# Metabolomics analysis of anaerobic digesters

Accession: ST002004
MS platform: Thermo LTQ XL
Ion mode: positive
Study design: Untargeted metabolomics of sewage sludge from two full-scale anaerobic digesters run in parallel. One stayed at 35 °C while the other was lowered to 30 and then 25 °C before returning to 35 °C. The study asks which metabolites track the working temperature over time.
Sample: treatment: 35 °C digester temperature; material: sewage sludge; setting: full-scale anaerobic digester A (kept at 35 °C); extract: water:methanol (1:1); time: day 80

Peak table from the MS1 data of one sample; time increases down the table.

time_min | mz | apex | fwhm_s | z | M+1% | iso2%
6.00 | 113.053 | 2.3e4 | 27 | - | - | -
6.00 | 143.081 | 1.2e4 | 14 | - | - | -
6.01 | 111.066 | 3.9e4 | 5 | - | - | -
6.01 | 288.117 | 1.2e4 | 15 | - | - | -
6.03 | 513.203 | 1.8e4 | 20 | - | - | -
6.03 | 378.321 | 9.9e3 | 23 | - | - | -
6.03 | 81.520 | 9.7e3 | 18 | - | - | -
6.03 | 235.913 | 8.0e3 | 35 | - | - | -
6.03 | 277.960 | 7.5e3 | 7 | - | - | -
6.04 | 152.056 | 2.2e5 | 9 | - | - | -
6.04 | 69.044 | 1.7e5 | 14 | - | - | -
6.04 | 324.069 | 1.6e5 | 43 | 1 | 10 | 7
6.04 | 83.060 | 2.5e4 | 5 | - | - | -
6.04 | 286.121 | 1.1e4 | 15 | - | - | -
6.04 | 233.915 | 1.1e4 | 20 | - | - | -
6.04 | 258.181 | 8.4e3 | 25 | - | - | -
6.04 | 375.251 | 8.0e3 | 24 | - | - | -
6.04 | 303.308 | 7.9e3 | 17 | - | - | -
6.06 | 432.280 | 5.4e4 | 39 | 1 | 21 | -
6.07 | 372.347 | 2.6e4 | 58 | - | - | -
6.09 | 120.966 | 3.4e4 | 29 | - | - | -
6.09 | 182.948 | 2.2e4 | 16 | - | - | -
6.09 | 152.959 | 2.0e4 | 5 | - | - | -
6.09 | 166.974 | 1.9e4 | 33 | - | - | -
6.09 | 198.922 | 1.9e4 | 5 | - | - | -
6.09 | 96.921 | 1.8e4 | 33 | - | - | -
6.09 | 260.933 | 1.4e4 | 43 | - | - | -
6.09 | 168.933 | 1.3e4 | 15 | - | - | -
6.09 | 397.294 | 1.2e4 | 8 | - | - | -
6.09 | 113.047 | 7.3e3 | 13 | - | - | -
6.10 | 200.023 | 1.2e4 | 36 | - | - | -
6.10 | 274.259 | 1.1e4 | 14 | - | - | -
6.12 | 74.096 | 5.4e4 | 27 | - | - | -
6.12 | 165.109 | 3.2e4 | 17 | - | - | -
6.12 | 339.141 | 2.9e4 | 20 | - | - | -
6.12 | 274.266 | 1.9e4 | 13 | - | - | -
6.12 | 112.896 | 1.8e4 | 8 | - | - | -
6.12 | 140.002 | 1.7e4 | 7 | - | - | -
6.12 | 453.209 | 1.3e4 | 20 | - | - | -
6.12 | 411.321 | 8.3e3 | 15 | - | - | -
6.13 | 64.016 | 8.7e3 | 15 | - | - | -
6.13 | 379.147 | 8.4e3 | 23 | - | - | -
6.15 | 60.044 | 2.6e5 | 10 | - | - | -
6.15 | 266.053 | 4.2e4 | 25 | - | - | -
6.15 | 229.101 | 3.1e4 | 27 | - | - | -
6.15 | 413.287 | 1.1e4 | 17 | - | - | -
6.15 | 169.951 | 8.5e3 | 22 | - | - | -
6.15 | 80.948 | 8.2e3 | 22 | - | - | -
6.16 | 136.940 | 1.7e4 | 5 | - | - | -
6.16 | 269.107 | 1.4e4 | 15 | - | - | -
6.16 | 553.209 | 1.1e4 | 16 | - | - | -
6.16 | 114.892 | 8.3e3 | 11 | - | - | -
6.18 | 152.056 | 2.8e5 | 15 | - | - | -
6.18 | 274.279 | 3.0e4 | 25 | - | - | -
6.18 | 83.060 | 1.5e4 | 8 | - | - | -
6.19 | 364.305 | 1.4e4 | 20 | - | - | -
6.19 | 205.874 | 9.1e3 | 25 | - | - | -
6.19 | 225.054 | 7.5e3 | 10 | - | - | -
6.21 | 59.061 | 7.6e3 | 9 | - | - | -
6.24 | 456.191 | 3.1e4 | 18 | - | - | -
6.24 | 112.895 | 2.2e4 | 25 | - | - | -
6.24 | 250.079 | 1.5e4 | 22 | - | - | -
6.25 | 370.331 | 2.0e4 | 32 | 1 | 29 | -
6.25 | 98.919 | 1.3e4 | 8 | - | - | -
6.25 | 190.012 | 1.1e4 | 29 | - | - | -
6.27 | 104.992 | 6.0e4 | 21 | - | - | -
6.27 | 286.150 | 3.4e4 | 18 | - | - | -
6.27 | 274.284 | 7.9e3 | 12 | - | - | -
6.28 | 455.188 | 2.1e5 | 16 | - | - | -
6.28 | 113.071 | 1.3e4 | 26 | - | - | -
6.28 | 124.095 | 8.0e3 | 8 | - | - | -
6.30 | 290.085 | 1.3e4 | 22 | - | - | -
6.30 | 369.261 | 1.1e4 | 21 | - | - | -
6.31 | 254.175 | 4.2e4 | 15 | - | - | -
6.31 | 385.235 | 1.1e4 | 20 | - | - | -
6.31 | 469.203 | 9.3e3 | 24 | - | - | -
6.31 | 59.061 | 7.6e3 | 4 | - | - | -
6.33 | 165.109 | 2.2e4 | 4 | - | - | -
6.33 | 498.400 | 9.1e3 | 22 | - | - | -
6.34 | 79.989 | 3.4e5 | 12 | - | - | -
6.34 | 114.091 | 2.0e4 | 8 | - | - | -
6.34 | 430.264 | 1.9e4 | 26 | - | - | -
6.34 | 455.350 | 1.8e4 | 5 | - | - | -
6.34 | 276.280 | 8.8e3 | 13 | - | - | -
6.34 | 451.193 | 8.3e3 | 24 | - | - | -
6.36 | 475.314 | 2.0e4 | 7 | - | - | -
6.36 | 448.274 | 1.8e4 | 28 | - | - | -
6.36 | 124.087 | 1.2e4 | 15 | - | - | -
6.38 | 152.056 | 2.9e5 | 12 | - | - | -
6.38 | 74.096 | 5.3e4 | 32 | - | - | -
6.38 | 112.895 | 1.7e4 | 5 | - | - | -
6.39 | 60.044 | 2.8e5 | 7 | - | - | -
6.39 | 88.075 | 9.7e4 | 23 | - | - | -
6.41 | 471.182 | 1.7e4 | 18 | - | - | -
6.41 | 325.072 | 7.5e3 | 7 | - | - | -
6.42 | 511.395 | 1.2e5 | 14 | 1 | 24 | -
6.42 | 306.059 | 4.9e4 | 26 | 1 | 14 | -
6.42 | 459.350 | 1.4e4 | 22 | - | - | -
6.44 | 319.303 | 1.6e4 | 21 | - | - | -
6.44 | 468.389 | 7.6e3 | 22 | - | - | -
6.45 | 64.015 | 2.3e5 | 4 | - | - | -
6.45 | 165.109 | 2.4e4 | 10 | - | - | -
6.45 | 79.029 | 8.6e3 | 8 | - | - | -
6.47 | 101.071 | 1.5e5 | 22 | - | - | -
6.47 | 326.378 | 5.2e4 | 9 | 1 | 22 | -
6.47 | 164.106 | 1.1e4 | 18 | - | - | -
6.47 | 207.159 | 1.1e4 | 32 | - | - | -
6.47 | 475.305 | 7.9e3 | 15 | - | - | -
6.50 | 60.044 | 2.8e5 | 8 | - | - | -
6.50 | 497.235 | 2.8e4 | 14 | 1 | 20 | -
6.50 | 475.313 | 1.9e4 | 5 | - | - | -
6.50 | 413.287 | 1.3e4 | 10 | - | - | -
6.50 | 438.379 | 1.2e4 | 26 | - | - | -
6.50 | 479.276 | 1.1e4 | 23 | - | - | -
6.50 | 481.261 | 1.1e4 | 14 | - | - | -
6.51 | 476.305 | 6.8e4 | 16 | 1 | 26 | -
6.51 | 105.042 | 8.1e3 | 20 | - | - | -
6.53 | 318.300 | 8.5e4 | 23 | - | - | -
6.53 | 381.152 | 2.1e4 | 15 | - | - | -
6.54 | 342.212 | 5.2e4 | 30 | 1 | 18 | -
6.54 | 124.086 | 1.9e4 | 9 | - | - | -
6.54 | 286.310 | 1.5e4 | 10 | - | - | -
6.54 | 411.321 | 8.5e3 | 9 | - | - | -
6.54 | 292.273 | 8.2e3 | 11 | - | - | -
6.54 | 95.060 | 8.1e3 | 11 | - | - | -
6.54 | 495.220 | 7.5e3 | 20 | - | - | -
6.56 | 244.092 | 6.1e4 | 23 | - | - | -
6.56 | 118.086 | 5.0e4 | 13 | - | - | -
6.56 | 111.066 | 2.5e4 | 25 | - | - | -
6.56 | 81.988 | 1.4e4 | 10 | - | - | -
6.56 | 104.992 | 1.3e4 | 10 | - | - | -
6.56 | 274.236 | 1.1e4 | 31 | - | - | -
6.56 | 302.268 | 9.4e3 | 9 | - | - | -
6.57 | 406.202 | 1.3e5 | 27 | 1 | 26 | -
6.57 | 270.315 | 2.4e4 | 10 | 1 | 28 | -
6.57 | 332.331 | 1.7e4 | 7 | - | - | -
6.57 | 356.388 | 1.5e4 | 5 | - | - | -
6.57 | 288.253 | 1.3e4 | 14 | - | - | -
6.57 | 347.167 | 1.1e4 | 18 | - | - | -
6.59 | 60.044 | 2.9e5 | 5 | - | - | -
6.59 | 101.071 | 2.5e5 | 13 | - | - | -
6.59 | 64.015 | 2.3e5 | 9 | - | - | -
6.59 | 360.222 | 3.2e4 | 17 | - | - | -
6.59 | 363.141 | 2.2e4 | 24 | - | - | -
6.59 | 176.139 | 2.0e4 | 16 | - | - | -
6.59 | 290.274 | 1.9e4 | 9 | - | - | -
6.59 | 474.290 | 1.6e4 | 24 | - | - | -
6.59 | 83.060 | 1.4e4 | 22 | - | - | -
6.60 | 365.178 | 1.7e4 | 17 | - | - | -
6.60 | 112.896 | 1.1e4 | 13 | - | - | -
6.60 | 282.048 | 9.6e3 | 14 | - | - | -
6.63 | 304.299 | 2.0e5 | 6 | 1 | 18 | -
6.63 | 165.109 | 3.8e4 | 10 | - | - | -
6.63 | 400.356 | 1.1e4 | 5 | - | - | -
6.63 | 452.357 | 9.4e3 | 7 | - | - | -
6.63 | 453.326 | 7.6e3 | 10 | - | - | -
6.65 | 276.280 | 4.6e4 | 3 | - | - | -
6.65 | 358.342 | 3.4e4 | 10 | - | - | -
6.65 | 59.061 | 9.2e3 | 6 | - | - | -
6.65 | 113.071 | 8.6e3 | 10 | - | - | -
6.65 | 114.893 | 8.1e3 | 10 | - | - | -
6.68 | 274.258 | 4.2e4 | 7 | - | - | -
6.68 | 146.093 | 8.1e3 | 16 | - | - | -
6.68 | 95.024 | 7.8e3 | 15 | - | - | -
6.69 | 300.289 | 1.0e5 | 10 | 1 | 15 | -
6.69 | 225.054 | 7.7e3 | 9 | - | - | -
6.71 | 274.301 | 2.0e4 | 8 | - | - | -
6.72 | 274.279 | 1.1e5 | 10 | - | - | -
6.72 | 274.289 | 6.6e4 | 8 | 1 | 12 | -
6.72 | 274.259 | 5.8e4 | 12 | - | - | -
6.72 | 274.293 | 3.1e4 | 14 | - | - | -
6.72 | 274.254 | 2.6e4 | 12 | - | - | -
6.72 | 274.249 | 2.2e4 | 13 | - | - | -
6.72 | 274.298 | 2.1e4 | 7 | - | - | -
6.72 | 275.290 | 1.2e4 | 6 | - | - | -
6.74 | 276.280 | 1.6e5 | 14 | - | - | -
6.74 | 274.265 | 5.0e4 | 6 | - | - | -
6.74 | 274.238 | 2.5e4 | 13 | - | - | -
6.74 | 243.287 | 2.4e4 | 31 | - | - | -
6.74 | 262.237 | 1.3e4 | 13 | - | - | -
6.74 | 275.331 | 8.4e3 | 9 | - | - | -
6.75 | 274.266 | 1.3e5 | 14 | - | - | -
6.75 | 275.282 | 6.2e4 | 4 | - | - | -
6.75 | 286.273 | 2.5e4 | 14 | - | - | -
6.75 | 513.230 | 1.1e4 | 21 | - | - | -
6.75 | 223.074 | 7.9e3 | 13 | - | - | -
6.77 | 101.071 | 2.3e5 | 7 | - | - | -
6.78 | 272.258 | 4.7e4 | 12 | - | - | -
6.78 | 672.489 | 1.7e4 | 15 | - | - | -
6.78 | 113.153 | 1.0e4 | 7 | - | - | -
6.78 | 288.253 | 9.1e3 | 4 | - | - | -
6.78 | 277.284 | 8.5e3 | 6 | - | - | -
6.78 | 195.122 | 7.4e3 | 6 | - | - | -
6.80 | 614.948 | 2.3e4 | 11 | - | - | -
6.80 | 112.888 | 1.6e4 | 15 | - | - | -
6.80 | 730.533 | 1.1e4 | 7 | - | - | -
6.80 | 112.625 | 9.2e3 | 14 | - | - | -
6.81 | 274.263 | 4.7e4 | 14 | - | - | -
6.81 | 541.260 | 3.1e4 | 7 | - | - | -
6.81 | 274.296 | 2.4e4 | 12 | - | - | -
6.81 | 330.311 | 1.2e4 | 11 | - | - | -
6.81 | 164.105 | 9.5e3 | 4 | - | - | -
6.83 | 274.268 | 1.9e5 | 6 | 1 | 24 | -
6.83 | 242.284 | 1.8e5 | 28 | - | - | -
6.83 | 274.280 | 1.7e5 | 14 | 1 | 14 | -
6.83 | 258.242 | 1.6e5 | 8 | 1 | 13 | -
6.83 | 520.331 | 5.9e4 | 16 | 1 | 27 | -
6.83 | 274.286 | 5.0e4 | 13 | - | - | -
6.83 | 556.404 | 3.7e4 | 12 | 2 | 56 | -
6.83 | 585.425 | 3.3e4 | 9 | 2 | 78 | -
6.83 | 643.467 | 2.6e4 | 7 | 2 | 66 | -
6.83 | 316.295 | 1.6e4 | 10 | - | - | -
6.83 | 672.991 | 1.2e4 | 12 | - | - | -
6.83 | 256.257 | 9.1e3 | 15 | - | - | -
6.84 | 275.270 | 4.4e4 | 12 | - | - | -
6.84 | 368.425 | 2.6e4 | 10 | - | - | -
6.84 | 318.279 | 1.3e4 | 12 | - | - | -
6.84 | 615.450 | 1.2e4 | 9 | - | - | -
6.84 | 476.331 | 1.0e4 | 5 | - | - | -
6.86 | 284.098 | 5.9e4 | 18 | - | - | -
6.86 | 274.243 | 1.9e4 | 17 | - | - | -
6.86 | 274.305 | 1.6e4 | 15 | - | - | -
6.86 | 260.258 | 1.1e4 | 10 | - | - | -
6.86 | 525.287 | 9.9e3 | 12 | - | - | -
6.86 | 546.399 | 7.5e3 | 12 | - | - | -
6.87 | 274.282 | 6.6e4 | 19 | - | - | -
6.87 | 498.363 | 3.1e4 | 8 | - | - | -
6.87 | 673.489 | 8.6e3 | 7 | - | - | -
6.87 | 702.012 | 7.8e3 | 4 | - | - | -
6.89 | 527.383 | 3.4e4 | 11 | 2 | 61 | -
6.89 | 614.447 | 3.1e4 | 12 | - | - | -
6.89 | 274.208 | 2.4e4 | 20 | - | - | -
6.90 | 557.407 | 1.6e4 | 9 | - | - | -
6.90 | 247.245 | 1.3e4 | 17 | - | - | -
6.90 | 256.257 | 8.8e3 | 8 | - | - | -
6.92 | 322.054 | 1.3e4 | 22 | - | - | -
6.92 | 284.330 | 1.2e4 | 8 | - | - | -
6.92 | 131.162 | 8.1e3 | 9 | - | - | -
6.92 | 391.353 | 7.8e3 | 16 | - | - | -
6.92 | 114.893 | 7.6e3 | 10 | - | - | -
6.93 | 398.001 | 7.4e3 | 10 | - | - | -
6.94 | 246.242 | 9.6e4 | 14 | - | - | -
6.94 | 330.336 | 2.9e4 | 32 | 1 | 32 | -
6.94 | 528.386 | 1.2e4 | 11 | - | - | -
6.96 | 279.159 | 1.3e4 | 20 | - | - | -
6.96 | 498.864 | 1.1e4 | 13 | - | - | -
6.96 | 607.438 | 7.9e3 | 5 | - | - | -
6.97 | 60.044 | 3.4e5 | 6 | - | - | -
6.97 | 549.397 | 1.2e4 | 12 | 2 | 62 | -
6.97 | 303.308 | 1.2e4 | 18 | - | - | -
6.99 | 556.406 | 1.2e4 | 9 | - | - | -
7.00 | 362.326 | 5.2e4 | 13 | 1 | 22 | -
7.00 | 320.294 | 2.4e4 | 9 | - | - | -
7.00 | 319.115 | 1.9e4 | 6 | - | - | -
7.00 | 520.375 | 1.2e4 | 12 | - | - | -
7.00 | 636.459 | 1.1e4 | 6 | - | - | -
7.00 | 316.321 | 1.1e4 | 13 | - | - | -
7.00 | 539.244 | 9.4e3 | 8 | - | - | -
7.00 | 459.349 | 7.5e3 | 5 | - | - | -
7.02 | 244.263 | 2.0e5 | 7 | 1 | 9 | -
7.02 | 356.352 | 2.6e4 | 12 | - | - | -
7.02 | 419.276 | 2.0e4 | 41 | - | - | -
7.02 | 81.987 | 1.3e4 | 8 | - | - | -
7.02 | 111.066 | 9.1e3 | 15 | - | - | -
7.03 | 302.305 | 6.2e4 | 21 | - | - | -
7.03 | 165.109 | 6.2e4 | 15 | - | - | -
7.03 | 372.347 | 5.9e4 | 17 | 1 | 20 | -
7.03 | 228.268 | 3.5e4 | 7 | - | - | -
7.03 | 370.331 | 3.1e4 | 21 | 1 | 23 | -
7.03 | 358.368 | 2.6e4 | 23 | - | - | -
7.03 | 565.361 | 2.0e4 | 14 | - | - | -
7.03 | 518.315 | 1.9e4 | 14 | - | - | -
7.03 | 536.326 | 1.8e4 | 23 | - | - | -
7.03 | 429.317 | 1.8e4 | 13 | - | - | -
7.03 | 325.227 | 1.5e4 | 5 | - | - | -
7.03 | 371.265 | 1.3e4 | 17 | - | - | -
7.03 | 635.396 | 9.9e3 | 6 | - | - | -
7.03 | 456.316 | 7.7e3 | 7 | - | - | -
7.05 | 328.321 | 2.7e4 | 34 | - | - | -
7.05 | 164.106 | 1.8e4 | 7 | - | - | -
7.05 | 557.255 | 9.8e3 | 9 | - | - | -
7.05 | 199.180 | 8.5e3 | 17 | - | - | -
7.05 | 688.482 | 7.7e3 | 9 | - | - | -
7.06 | 214.252 | 1.8e4 | 13 | - | - | -
7.06 | 96.921 | 1.6e4 | 79 | - | - | -
7.06 | 546.399 | 1.4e4 | 16 | - | - | -
7.06 | 630.441 | 1.2e4 | 11 | - | - | -
7.06 | 455.348 | 1.1e4 | 25 | - | - | -
7.06 | 569.312 | 7.7e3 | 9 | - | - | -
7.08 | 79.989 | 2.8e5 | 13 | - | - | -
7.08 | 564.358 | 4.9e4 | 21 | - | - | -
7.08 | 118.086 | 4.0e4 | 20 | - | - | -
7.08 | 278.211 | 2.5e4 | 11 | - | - | -
7.08 | 260.258 | 1.6e4 | 13 | - | - | -
7.08 | 60.063 | 1.5e4 | 14 | - | - | -
7.08 | 600.431 | 8.8e3 | 7 | - | - | -
7.09 | 218.211 | 7.4e4 | 10 | 1 | 11 | -
7.09 | 585.287 | 2.5e4 | 16 | - | - | -
7.09 | 286.119 | 1.9e4 | 7 | - | - | -
7.11 | 393.246 | 1.9e4 | 14 | - | - | -
7.11 | 81.987 | 1.3e4 | 9 | - | - | -
7.11 | 314.268 | 9.2e3 | 6 | - | - | -
7.12 | 262.201 | 1.2e4 | 18 | - | - | -
7.14 | 288.253 | 1.3e5 | 19 | - | - | -
7.14 | 200.237 | 7.6e4 | 10 | 1 | 17 | -
7.14 | 186.221 | 7.3e4 | 7 | 1 | 17 | -
7.14 | 572.399 | 1.6e4 | 13 | - | - | -
7.14 | 523.301 | 7.7e3 | 10 | - | - | -
7.15 | 230.242 | 2.1e4 | 11 | - | - | -
7.15 | 562.342 | 1.2e4 | 13 | - | - | -
7.15 | 164.103 | 1.1e4 | 20 | - | - | -
7.15 | 415.323 | 7.6e3 | 9 | - | - | -
7.17 | 258.279 | 2.4e4 | 13 | - | - | -
7.17 | 302.269 | 1.2e4 | 16 | - | - | -
7.17 | 207.159 | 9.0e3 | 18 | - | - | -
7.17 | 519.311 | 7.7e3 | 10 | - | - | -
7.18 | 334.295 | 1.5e5 | 8 | 1 | 15 | -
7.18 | 588.408 | 1.1e4 | 13 | - | - | -
7.20 | 246.206 | 1.4e5 | 26 | - | - | -
7.20 | 514.357 | 1.1e4 | 12 | - | - | -
7.21 | 230.252 | 4.1e4 | 6 | - | - | -
7.21 | 289.256 | 2.2e4 | 21 | - | - | -
7.21 | 230.254 | 1.9e4 | 12 | - | - | -
7.21 | 325.072 | 1.1e4 | 38 | - | - | -
7.21 | 194.607 | 7.6e3 | 39 | - | - | -
7.23 | 337.126 | 1.9e4 | 25 | - | - | -
7.23 | 316.196 | 1.4e4 | 29 | - | - | -
7.23 | 199.038 | 9.6e3 | 10 | - | - | -
7.23 | 461.271 | 9.6e3 | 17 | - | - | -
7.23 | 114.892 | 8.8e3 | 7 | - | - | -
7.23 | 231.244 | 7.7e3 | 9 | - | - | -
7.24 | 124.086 | 1.2e4 | 29 | - | - | -
7.24 | 459.350 | 1.0e4 | 21 | - | - | -
7.24 | 288.117 | 9.7e3 | 40 | - | - | -
7.24 | 197.164 | 9.3e3 | 14 | - | - | -
7.26 | 79.989 | 2.7e5 | 5 | - | - | -
7.26 | 165.109 | 6.7e4 | 8 | - | - | -
7.26 | 403.229 | 1.4e4 | 16 | - | - | -
7.26 | 719.464 | 1.1e4 | 12 | - | - | -
7.29 | 287.116 | 7.4e4 | 38 | - | - | -
7.29 | 104.992 | 1.4e4 | 19 | - | - | -
7.29 | 81.044 | 8.8e3 | 31 | - | - | -
7.30 | 629.314 | 2.0e4 | 11 | - | - | -
7.30 | 105.042 | 1.2e4 | 21 | - | - | -
7.30 | 202.216 | 1.2e4 | 10 | - | - | -
7.32 | 286.273 | 8.7e4 | 8 | 1 | 19 | -
7.32 | 608.384 | 5.7e4 | 11 | 1 | 41 | -
7.32 | 334.273 | 1.1e4 | 6 | - | - | -
7.33 | 120.966 | 1.8e4 | 17 | - | - | -
7.33 | 81.987 | 1.7e4 | 16 | - | - | -
7.33 | 340.238 | 1.5e4 | 4 | - | - | -
7.33 | 146.093 | 1.4e4 | 28 | - | - | -
7.33 | 601.282 | 1.0e4 | 20 | - | - | -
7.35 | 130.158 | 2.3e5 | 14 | 1 | 6 | -
7.35 | 274.237 | 1.4e4 | 35 | - | - | -
7.36 | 118.086 | 1.7e4 | 11 | - | - | -
7.38 | 319.115 | 8.5e4 | 22 | 1 | 14 | -
7.38 | 165.109 | 8.0e4 | 16 | - | - | -
7.38 | 286.119 | 3.0e4 | 9 | - | - | -
7.38 | 279.170 | 2.9e4 | 22 | - | - | -
7.38 | 321.152 | 2.6e4 | 24 | - | - | -
7.38 | 286.107 | 1.3e4 | 28 | - | - | -
7.38 | 613.339 | 1.0e4 | 8 | - | - | -
7.38 | 95.024 | 7.4e3 | 6 | - | - | -
7.39 | 345.188 | 2.4e4 | 17 | - | - | -
7.39 | 158.996 | 8.5e3 | 5 | - | - | -
7.39 | 378.321 | 7.6e3 | 20 | - | - | -
7.41 | 192.141 | 2.1e4 | 29 | - | - | -
7.41 | 624.379 | 1.5e4 | 21 | - | - | -
7.41 | 463.302 | 1.5e4 | 20 | - | - | -
7.41 | 158.012 | 9.2e3 | 12 | - | - | -
7.42 | 359.223 | 2.0e4 | 4 | - | - | -
7.42 | 399.357 | 1.4e4 | 13 | - | - | -
7.44 | 81.987 | 1.3e4 | 9 | - | - | -
7.44 | 146.980 | 9.7e3 | 8 | - | - | -
7.45 | 298.185 | 8.2e4 | 21 | - | - | -
7.45 | 360.736 | 2.2e4 | 8 | - | - | -
7.47 | 306.263 | 1.2e4 | 24 | - | - | -
7.47 | 279.158 | 1.0e4 | 7 | - | - | -
7.47 | 194.605 | 9.4e3 | 8 | - | - | -
7.48 | 717.467 | 3.1e5 | 14 | 1 | 44 | 7
7.48 | 340.259 | 1.2e5 | 10 | 2 | 35 | -
7.48 | 698.986 | 2.3e4 | 6 | - | - | -
7.48 | 361.730 | 1.9e4 | 19 | - | - | -
7.48 | 580.352 | 1.7e4 | 31 | - | - | -
7.48 | 780.453 | 1.3e4 | 14 | - | - | -
7.48 | 261.159 | 1.2e4 | 19 | - | - | -
7.49 | 359.220 | 2.0e4 | 17 | - | - | -
7.49 | 739.571 | 1.1e4 | 27 | - | - | -
7.51 | 754.439 | 2.1e4 | 11 | - | - | -
7.51 | 265.154 | 1.7e4 | 19 | - | - | -
7.52 | 652.410 | 4.0e4 | 11 | - | - | -
7.52 | 719.475 | 2.4e4 | 16 | - | - | -
7.52 | 701.468 | 2.2e4 | 7 | - | - | -
7.52 | 679.488 | 2.0e4 | 8 | - | - | -
7.52 | 701.515 | 2.0e4 | 16 | - | - | -
7.52 | 673.341 | 1.9e4 | 11 | - | - | -
7.52 | 303.141 | 1.8e4 | 8 | - | - | -
7.52 | 232.190 | 1.4e4 | 18 | - | - | -
7.52 | 755.431 | 1.4e4 | 28 | - | - | -
